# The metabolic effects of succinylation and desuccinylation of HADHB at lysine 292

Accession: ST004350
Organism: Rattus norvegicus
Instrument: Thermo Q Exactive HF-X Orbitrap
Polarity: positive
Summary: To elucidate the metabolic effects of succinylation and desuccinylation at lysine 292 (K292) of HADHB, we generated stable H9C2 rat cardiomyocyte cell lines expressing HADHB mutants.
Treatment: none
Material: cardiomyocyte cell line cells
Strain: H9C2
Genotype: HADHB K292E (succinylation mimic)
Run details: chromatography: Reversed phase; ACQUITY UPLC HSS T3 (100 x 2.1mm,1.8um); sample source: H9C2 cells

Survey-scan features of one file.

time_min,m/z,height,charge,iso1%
4.41,358.1412,4.6e6,-,-
4.41,218.1210,3.6e6,-,-
4.41,709.9354,1.3e6,-,-
4.41,880.6078,8.9e5,-,-
4.42,260.1638,5.9e6,1,24
4.42,177.1270,1.5e6,-,-
4.42,658.8271,1.3e6,-,-
4.42,881.3211,1.1e6,-,-
4.42,537.1657,9.2e5,-,-
4.43,340.1580,2.6e6,-,-
4.43,353.1872,1.2e6,-,-
4.43,486.2363,1.0e6,-,-
4.44,589.2999,5.7e6,1,29
4.44,611.2812,2.7e6,-,-
4.44,188.1281,1.6e6,-,-
4.44,166.1059,1.2e6,-,-
4.44,345.2216,1.0e6,-,-
4.44,124.1121,9.2e5,-,-
4.46,198.0047,5.2e6,-,-
4.46,793.4485,2.7e6,-,-
4.46,835.3134,1.7e6,-,-
4.46,659.6717,1.3e6,-,-
4.46,519.1357,9.8e5,-,-
4.47,183.0786,4.8e6,-,-
4.48,309.2274,1.9e6,-,-
4.48,521.2893,1.7e6,-,-
4.51,163.0751,2.9e6,-,-
4.51,210.0217,9.4e5,-,-
4.51,301.1613,9.3e5,-,-
4.52,621.5690,1.9e6,-,-
4.52,484.1196,1.6e6,-,-
4.53,526.2234,1.9e6,-,-
4.53,621.6985,1.1e6,-,-
4.54,291.2361,2.6e6,-,-
4.54,187.0647,1.4e6,-,-
4.54,565.3163,1.2e6,-,-
4.54,172.9564,8.9e5,-,-
4.56,144.1381,2.2e6,-,-
4.56,556.1454,2.0e6,-,-
4.56,165.0115,1.6e6,-,-
4.56,714.8036,9.3e5,-,-
4.57,157.0250,4.5e6,-,-
4.57,149.0365,1.5e6,-,-
4.57,161.0959,1.2e6,-,-
4.58,171.1495,3.3e6,-,-
4.58,864.9294,1.8e6,2,102
4.58,251.1639,1.3e6,-,-
4.58,709.9361,1.1e6,-,-
4.59,835.2519,2.8e6,-,-
4.59,835.5128,1.8e6,-,-
4.59,296.1613,1.5e6,-,-
4.59,225.0424,1.2e6,-,-
4.60,347.1638,9.3e5,-,-
4.62,340.2322,1.7e6,-,-
4.62,472.1568,1.5e6,-,-
4.62,621.1912,1.1e6,-,-
4.62,267.1227,1.1e6,-,-
4.62,345.1872,1.1e6,-,-
4.62,172.1697,9.6e5,-,-
4.63,167.1065,2.8e6,-,-
4.63,556.2299,1.9e6,-,-
4.63,318.2997,1.3e6,-,-
4.63,209.1176,8.9e5,-,-
4.64,722.8851,5.7e6,2,78
4.65,173.0857,1.9e6,-,-
4.65,414.3062,1.6e6,-,-
4.67,318.1738,1.9e6,-,-
4.67,658.3651,1.3e6,-,-
4.67,180.0447,1.2e6,-,-
4.67,367.2367,1.1e6,-,-
4.67,324.1795,1.0e6,-,-
4.68,80.0500,9.9e6,-,-
4.69,217.0809,9.3e5,-,-
4.69,147.0622,9.0e5,-,-
4.72,114.0377,5.9e6,-,-
4.72,357.0867,5.0e6,1,19
4.72,352.1324,2.5e6,-,-
4.72,384.2601,2.4e6,-,-
4.72,307.1114,1.6e6,-,-
4.72,236.0433,1.3e6,-,-
4.72,189.0692,1.2e6,-,-
4.73,232.1009,1.4e6,-,-
4.73,458.3317,1.4e6,-,-
4.74,853.4399,2.5e6,-,-
4.74,115.0948,9.2e5,-,-
4.75,702.1513,1.2e6,-,-
4.75,880.7762,1.1e6,-,-
4.77,853.1859,1.4e6,-,-
4.77,169.0858,1.4e6,-,-
4.77,146.9802,1.1e6,-,-
4.77,291.2416,9.2e5,-,-
4.78,881.6042,3.3e6,-,-
4.78,853.9381,2.0e6,-,-
4.78,242.1749,1.2e6,-,-
4.79,286.0927,2.5e6,-,-
4.79,428.2850,1.2e6,-,-
4.79,281.1374,1.0e6,-,-
4.80,853.6924,1.8e6,-,-
4.80,462.2270,1.2e6,-,-
4.82,230.1751,7.0e6,-,-
4.82,212.1645,5.9e6,-,-
4.82,494.1404,1.3e6,-,-
4.82,184.1694,1.2e6,-,-
4.82,343.1140,1.0e6,-,-
4.82,758.5676,8.8e5,-,-
4.83,261.1264,3.6e6,-,-
4.83,157.1222,1.8e6,-,-
4.83,287.0483,1.2e6,-,-
4.83,835.0981,1.1e6,-,-
4.85,616.2349,1.6e6,-,-
4.88,933.5773,1.5e6,-,-
4.88,364.1211,9.9e5,-,-
4.89,200.1641,2.0e6,-,-
4.92,232.1370,4.3e6,-,-
4.92,117.1024,3.3e6,-,-
4.92,257.2223,2.9e6,-,-
4.92,171.1377,1.3e6,-,-
4.92,396.1465,1.3e6,-,-
4.92,238.1772,1.2e6,-,-
4.92,170.1541,1.1e6,-,-
4.92,163.1480,1.1e6,-,-
4.92,319.1693,1.0e6,-,-
4.92,227.1646,9.9e5,-,-
4.93,216.1957,1.1e7,1,14
4.93,198.1857,2.6e6,-,-
4.93,181.1589,1.1e6,-,-
4.94,558.2497,4.3e6,1,37
4.94,526.2233,1.7e6,-,-
4.95,340.1580,3.7e6,-,-
4.95,222.1849,9.1e5,-,-
4.97,180.1025,1.7e6,-,-
4.97,202.2163,1.7e6,-,-
4.97,237.1841,1.7e6,-,-
4.97,570.1964,1.6e6,-,-
4.98,384.2947,1.9e6,-,-
4.98,332.1885,1.7e6,-,-
4.98,293.1962,1.6e6,-,-
4.98,367.2698,1.2e6,-,-
4.98,315.1768,1.2e6,-,-
4.99,290.2678,3.4e6,1,19
4.99,546.1939,2.0e6,-,-
4.99,257.2577,1.5e6,-,-
4.99,618.3085,1.1e6,-,-
5.00,159.1170,2.7e6,-,-
5.00,252.1053,1.4e6,-,-
5.00,933.2864,1.3e6,-,-
5.00,618.3003,1.2e6,-,-
5.00,135.1171,1.2e6,-,-
5.00,83.0548,1.1e6,-,-
5.00,221.1153,1.0e6,-,-
5.02,153.1270,2.6e6,-,-
5.02,199.1327,1.5e6,-,-
5.02,241.1781,1.1e6,-,-
5.02,561.2481,1.1e6,-,-
5.03,262.2370,3.9e6,-,-
5.03,428.3217,1.4e6,-,-
5.04,219.1225,1.5e6,-,-
5.04,900.9576,1.3e6,2,96
5.05,101.0601,1.1e7,1,6
5.05,241.1045,1.0e7,1,11
5.05,236.1485,3.3e6,-,-
5.05,193.1218,1.2e6,-,-
5.05,354.2493,1.2e6,-,-
5.05,588.2572,1.2e6,-,-
5.05,264.2313,8.8e5,-,-
5.05,156.1385,8.8e5,-,-
5.07,145.0649,4.9e6,-,-
5.07,163.0751,4.0e6,-,-
5.07,181.1223,2.7e6,-,-
5.07,472.3491,1.8e6,-,-
5.07,229.1435,1.8e6,-,-
5.07,359.2367,1.5e6,-,-
5.08,167.9935,1.1e7,-,-
5.08,80.0500,1.0e7,-,-
5.08,318.1740,1.5e6,-,-
5.08,141.1274,1.2e6,-,-
5.09,183.9886,4.9e6,-,-
5.09,347.1638,1.1e6,-,-
5.10,388.2256,5.9e6,1,20
5.10,269.1568,5.0e6,-,-
5.10,835.2018,1.4e6,-,-
5.10,492.2365,1.2e6,-,-
5.12,526.2560,6.4e6,-,-
5.12,300.2889,2.5e6,-,-
5.12,350.1589,2.4e6,-,-
5.12,504.1302,2.3e6,-,-
5.12,398.2747,2.1e6,-,-
5.12,516.3721,1.1e6,-,-
5.12,209.0803,1.0e6,-,-
5.14,144.1381,9.1e6,-,-
5.14,221.1542,5.7e6,1,17
5.14,295.1108,3.1e6,-,-
5.14,469.8469,1.2e6,-,-
5.14,611.1828,1.1e6,-,-
5.15,109.1016,5.4e6,-,-
5.17,139.0177,6.4e6,-,-
5.17,572.2123,1.5e6,-,-
5.18,180.1747,8.6e6,1,13
5.18,163.1478,4.2e6,-,-
5.18,181.1586,2.6e6,-,-
5.18,237.1485,2.6e6,-,-
5.18,245.1742,2.6e6,-,-
5.18,209.1532,2.4e6,-,-
5.18,277.1410,2.0e6,-,-
5.18,255.1579,1.9e6,-,-
5.18,124.1122,1.7e6,-,-
5.18,510.1935,1.6e6,-,-
5.18,442.3012,1.6e6,-,-
5.18,219.1380,1.5e6,-,-
5.18,138.1280,1.4e6,-,-
5.18,239.1636,1.4e6,-,-
5.18,746.5671,1.1e6,-,-
5.18,191.1429,1.0e6,-,-
5.18,364.1754,1.0e6,-,-
5.18,111.0441,1.0e6,-,-
5.18,164.0667,9.4e5,-,-
5.18,381.2536,8.8e5,-,-
5.19,121.1014,2.5e6,-,-
5.19,227.1645,2.0e6,-,-
5.19,208.1697,2.0e6,-,-
5.19,610.1855,1.9e6,-,-
5.19,381.1472,1.6e6,-,-
5.19,173.1326,1.2e6,-,-
5.19,301.1980,1.2e6,-,-
5.19,684.1980,1.2e6,-,-
5.19,537.1658,9.3e5,-,-
5.20,188.1072,2.2e6,-,-
5.20,295.0211,1.9e6,-,-
5.20,558.2273,1.7e6,-,-
5.20,174.0913,1.4e6,-,-
5.20,196.0171,1.4e6,-,-
5.22,592.2205,2.3e6,1,37
5.22,705.5806,1.8e6,-,-
5.22,328.1761,1.1e6,-,-
5.23,734.5602,1.2e6,-,-
5.23,486.3271,9.3e5,-,-
5.24,452.1897,4.4e6,1,22
5.24,216.1596,2.0e6,-,-
5.24,260.1683,1.6e6,-,-
5.24,83.0666,1.2e6,-,-
5.24,835.2018,9.7e5,-,-
5.25,179.0635,7.7e6,1,11
5.25,195.1378,6.2e6,1,16
5.25,230.1753,1.9e6,-,-
5.25,213.1492,1.6e6,-,-
5.25,536.1649,1.4e6,-,-
5.25,542.2392,1.2e6,-,-
5.25,648.2102,1.1e6,-,-
5.25,612.1816,9.6e5,-,-
5.27,84.0643,8.8e6,-,-
5.27,180.1383,2.7e6,-,-
5.27,235.1311,1.6e6,-,-
5.27,479.1891,1.3e6,-,-
5.27,263.2221,1.1e6,-,-
5.28,563.7113,9.7e5,-,-
5.29,195.0647,3.5e6,-,-
5.29,219.1012,3.4e6,-,-
5.29,253.1614,2.1e6,-,-
5.29,83.0547,1.1e6,-,-
5.29,269.1742,9.0e5,-,-
5.30,340.1947,6.6e6,1,22
5.30,232.1901,3.4e6,-,-
5.30,95.0444,1.4e6,-,-
5.30,346.2044,1.4e6,-,-
5.30,151.0754,1.3e6,-,-
5.30,184.1696,1.2e6,-,-
5.30,760.1288,1.1e6,-,-
5.30,157.0494,8.9e5,-,-
5.32,299.1104,1.9e6,-,-
5.32,277.1270,1.7e6,-,-
5.32,285.2039,9.4e5,-,-
5.32,197.1535,8.8e5,-,-
5.33,307.2469,4.9e6,1,17
5.33,329.2290,4.4e6,-,-
5.33,324.2732,2.8e6,-,-
5.33,222.0553,1.7e6,-,-
5.35,292.1533,8.4e6,1,20
5.35,147.0806,1.5e6,-,-
5.35,656.7808,1.1e6,-,-
5.35,222.1122,1.1e6,-,-
5.35,120.1019,9.9e5,-,-
5.37,524.2089,9.3e6,1,29
5.37,214.1797,4.8e6,-,-
5.37,213.1427,4.7e6,-,-
5.37,302.3056,3.1e6,-,-
5.37,331.2482,1.2e6,-,-
5.37,762.5983,9.5e5,-,-
5.38,261.1122,7.7e6,1,13
5.38,289.2375,3.7e6,-,-
5.38,275.1275,3.0e6,-,-
5.38,490.2566,2.7e6,1,29
5.38,425.2788,2.7e6,1,30
5.38,233.1175,2.2e6,-,-
5.38,293.1374,2.0e6,-,-
5.38,286.9577,1.5e6,-,-
5.38,243.1016,1.3e6,-,-
5.38,247.1331,1.3e6,-,-
5.38,315.1194,1.2e6,-,-
5.39,368.3000,9.8e6,-,-
5.39,267.1586,5.7e6,-,-
5.39,351.2728,5.4e6,1,19
5.39,373.2550,3.7e6,-,-
5.39,306.1689,3.0e6,-,-
5.39,431.2048,1.6e6,-,-
5.39,332.1887,1.1e6,-,-
5.39,313.1945,9.0e5,-,-
5.39,348.0690,8.9e5,-,-
5.40,301.0102,2.3e6,-,-
5.40,442.3359,1.8e6,-,-
5.40,396.1465,1.8e6,-,-
5.40,348.3099,1.6e6,-,-
5.40,249.1485,1.4e6,-,-
5.40,213.6453,1.4e6,-,-
5.40,243.2068,1.3e6,-,-
5.40,528.3090,9.4e5,-,-
5.42,322.2581,1.0e7,1,22
5.42,251.1282,9.2e6,-,-
5.42,163.0751,6.2e6,-,-
5.42,145.0648,2.8e6,-,-
5.42,135.0801,2.4e6,-,-
5.42,133.0645,2.0e6,-,-
5.42,735.5772,1.3e6,-,-
5.43,258.2215,3.9e6,-,-
5.43,219.1013,2.9e6,-,-
5.43,342.1736,2.5e6,-,-
5.43,417.2820,1.7e6,-,-
5.43,151.0967,1.5e6,-,-
5.43,183.1169,1.1e6,-,-
5.43,486.3629,1.1e6,-,-
5.44,276.2329,3.8e6,1,22
5.44,268.1532,2.6e6,-,-
5.44,369.3040,2.0e6,-,-
5.44,177.1271,1.7e6,-,-
5.45,530.3878,1.0e6,-,-
5.47,230.1359,1.8e6,-,-
5.47,430.3465,1.4e6,-,-
5.47,281.1372,1.3e6,-,-
5.48,359.2877,7.2e6,1,32
5.48,511.2962,1.8e6,-,-
5.48,224.0920,1.6e6,-,-
5.48,372.1663,1.5e6,-,-
5.48,445.1857,1.1e6,-,-
5.49,592.2204,6.2e6,1,33
5.49,261.2051,3.6e6,-,-
5.49,278.2326,1.5e6,-,-
5.49,282.1521,9.7e5,-,-
5.49,605.3292,9.5e5,-,-
5.50,333.2634,7.4e6,1,20
5.50,168.1385,3.8e6,-,-
5.50,300.2892,2.4e6,-,-
5.50,368.2652,1.7e6,-,-
5.50,759.7019,1.6e6,-,-
5.50,759.9827,1.3e6,-,-
5.50,253.1617,1.0e6,-,-
5.50,357.0483,9.4e5,-,-
5.50,242.2840,8.8e5,-,-
5.52,361.1779,2.2e6,-,-
5.52,149.1324,1.1e6,-,-
5.52,183.0100,1.0e6,-,-
5.53,412.3257,7.0e6,1,25
5.53,412.2908,1.5e6,-,-
5.54,307.2471,4.4e6,-,-
5.54,734.5708,2.9e6,-,-
5.54,456.3157,2.2e6,-,-
5.54,750.5464,1.9e6,-,-
5.54,590.2023,1.8e6,-,-
5.54,258.2064,1.5e6,-,-
5.55,305.2316,1.1e7,1,20
5.55,327.2144,6.6e6,1,19
5.55,311.2210,4.8e6,-,-
5.55,245.1164,3.1e6,-,-
5.55,292.2060,3.1e6,-,-
5.55,604.3243,3.1e6,-,-
5.55,263.1280,3.1e6,-,-
5.55,338.1433,2.4e6,-,-
5.55,275.1272,2.2e6,-,-
5.55,479.1890,2.1e6,-,-
5.57,310.2163,6.2e6,-,-
5.57,200.9962,4.3e6,-,-
5.57,91.5052,2.5e6,-,-
5.57,223.0963,2.0e6,-,-
5.57,456.3523,1.8e6,-,-
5.57,283.1878,1.6e6,-,-
5.57,293.2097,1.6e6,-,-
5.57,112.0508,1.1e6,-,-
5.57,153.0912,1.0e6,-,-
5.57,111.5413,9.8e5,-,-
5.58,156.9903,7.9e6,-,-
5.58,296.2567,2.0e6,-,-
5.58,225.1485,1.7e6,-,-
5.58,483.3259,1.2e6,-,-
5.58,500.3423,1.1e6,-,-
5.58,348.0702,9.3e5,-,-
5.59,786.4449,3.9e6,1,40
5.59,166.1230,3.4e6,-,-
5.59,167.1065,1.9e6,-,-
5.59,610.1785,1.5e6,-,-
5.59,718.2835,1.2e6,-,-
5.59,112.0227,1.2e6,-,-
5.60,227.1255,8.4e6,1,19
